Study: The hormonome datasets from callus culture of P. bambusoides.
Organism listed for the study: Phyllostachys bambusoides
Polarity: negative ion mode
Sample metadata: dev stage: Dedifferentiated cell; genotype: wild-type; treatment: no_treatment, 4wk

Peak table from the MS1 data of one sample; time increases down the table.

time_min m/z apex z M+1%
13.57 269.081 3.1e3 - -
13.58 262.976 9.8e2 - -
13.64 263.041 2.5e3 - -
13.64 269.067 2.1e3 - -
13.66 263.035 1.9e3 - -
13.66 262.976 1.6e3 - -
13.67 269.167 1.2e3 - -
13.68 269.115 2.3e3 - -
13.71 262.988 1.2e4 - -
13.72 269.005 1.2e3 - -
13.73 269.123 1.6e3 - -
13.73 269.168 1.1e3 - -
13.74 269.094 3.4e3 - -
13.78 268.998 2.0e3 - -
13.83 263.140 1.6e3 - -
13.83 263.068 1.5e3 - -
13.86 269.082 3.3e4 - -
13.88 269.176 2.8e4 - -
13.91 263.035 1.7e3 - -
13.92 269.067 2.0e3 - -
13.92 269.035 1.3e3 - -
13.96 263.041 2.0e3 - -
13.96 263.068 1.7e3 - -
13.96 269.115 1.6e3 - -
13.97 269.123 4.6e3 - -
13.98 269.059 3.2e3 - -
13.98 269.249 1.4e3 - -
13.98 263.035 1.5e3 - -
14.00 262.934 1.7e3 - -
14.04 263.056 2.1e3 - -
14.04 262.976 1.2e3 - -
14.06 263.041 1.3e3 - -
14.07 268.999 1.1e4 - -
14.09 263.150 7.3e3 - -
14.10 263.068 1.3e3 - -
14.12 263.140 2.0e3 - -
14.13 263.086 1.3e3 - -
14.13 262.976 1.3e3 - -
14.15 263.041 1.6e3 - -
14.18 263.035 1.9e3 - -
14.19 269.006 1.1e3 - -
14.26 263.177 3.0e3 - -
14.26 263.068 1.6e3 - -
14.28 269.176 2.4e5 - -
14.29 263.041 1.5e3 - -
14.32 263.104 1.2e4 - -
14.35 269.017 1.7e3 - -
14.37 263.041 1.4e3 - -
14.39 269.067 1.9e3 - -
14.41 269.059 1.3e3 - -
14.41 269.130 1.2e3 - -
14.43 263.006 3.5e4 - -
14.46 262.935 1.9e3 - -
14.46 263.041 1.7e3 - -
14.47 269.006 1.2e3 - -
14.48 268.999 1.9e3 - -
14.49 269.082 1.5e3 - -
14.57 209.101 1.4e3 - -
14.61 214.117 8.7e4 - -
14.64 214.003 1.5e3 - -
14.66 209.077 1.6e3 - -
14.67 214.154 4.0e3 - -
14.69 209.101 9.7e2 - -
14.70 214.145 8.3e5 - -
14.71 209.013 1.5e3 - -
14.74 208.985 1.8e3 - -
14.75 209.067 1.2e4 - -
14.75 214.003 1.8e3 - -
14.79 209.020 8.9e2 - -
14.84 209.056 1.6e3 - -
14.85 214.072 1.4e3 - -
14.85 209.021 5.5e2 - -
14.91 209.102 2.3e4 - -
14.94 214.109 3.2e4 - -
14.95 209.057 1.9e3 - -
14.97 214.080 1.1e3 - -
15.00 208.985 1.7e3 - -
15.01 214.003 1.7e3 - -
15.05 214.072 1.8e3 - -
15.11 209.082 3.4e4 - -
15.12 214.072 1.9e3 - -
15.16 214.117 4.5e4 - -
15.18 214.149 8.0e5 - -
15.23 209.119 3.7e4 - -
15.33 214.003 1.9e3 - -
15.39 214.091 1.9e3 - -
15.39 209.009 3.5e3 - -
15.42 214.150 2.7e4 - -
15.48 209.155 1.9e3 - -
15.48 209.014 1.2e3 - -
15.60 209.094 5.1e3 - -
15.60 214.072 1.5e3 - -
15.61 214.062 1.7e3 - -
15.61 214.003 1.5e3 - -
15.61 214.051 7.8e2 - -
15.62 209.155 8.7e2 - -
15.62 214.080 1.1e3 - -
15.66 214.154 1.2e3 - -
15.70 208.936 7.1e2 - -
15.72 214.072 1.2e3 - -
